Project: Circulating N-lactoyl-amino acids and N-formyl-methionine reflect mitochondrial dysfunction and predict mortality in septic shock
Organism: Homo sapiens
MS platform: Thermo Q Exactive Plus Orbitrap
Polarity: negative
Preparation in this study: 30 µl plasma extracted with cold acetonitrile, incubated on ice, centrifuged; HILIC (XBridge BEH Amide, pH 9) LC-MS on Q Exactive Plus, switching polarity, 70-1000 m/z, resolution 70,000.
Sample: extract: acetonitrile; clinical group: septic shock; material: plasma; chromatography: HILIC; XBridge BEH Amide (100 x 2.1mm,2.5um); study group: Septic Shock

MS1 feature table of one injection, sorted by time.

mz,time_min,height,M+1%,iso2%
389.182,3.27,1.1e5,-,-
148.007,3.27,7.8e4,-,-
302.066,3.29,1.0e6,15,40
96.970,3.29,8.8e5,-,-
178.045,3.29,6.4e5,-,-
181.134,3.29,3.2e5,-,-
383.135,3.29,3.0e5,-,-
72.993,3.29,3.0e5,-,-
213.017,3.29,2.4e5,-,-
148.040,3.29,1.9e5,-,-
545.273,3.29,1.6e5,-,-
269.060,3.29,1.5e5,-,-
145.014,3.29,1.3e5,-,-
307.119,3.29,1.1e5,-,-
607.349,3.29,1.1e5,-,-
398.104,3.29,1.1e5,-,-
221.030,3.29,1.1e5,-,-
186.077,3.29,1.0e5,-,-
260.044,3.29,9.9e4,-,-
207.088,3.29,9.5e4,-,-
130.957,3.29,8.8e4,-,-
259.040,3.29,8.3e4,-,-
386.154,3.29,7.6e4,-,-
300.068,3.29,7.4e4,-,-
277.083,3.31,1.0e6,14,-
270.044,3.31,7.8e5,-,-
311.071,3.31,7.5e5,18,-
279.099,3.31,6.6e5,-,-
263.064,3.31,5.9e5,-,-
313.120,3.31,5.6e5,25,-
257.151,3.31,4.8e5,-,-
112.048,3.31,4.8e5,-,-
150.887,3.31,4.4e5,-,-
222.077,3.31,3.6e5,-,-
320.071,3.31,3.1e5,-,-
110.899,3.31,3.0e5,-,-
208.062,3.31,2.9e5,-,-
293.176,3.31,2.3e5,-,-
265.060,3.31,2.2e5,-,-
245.013,3.31,2.2e5,-,-
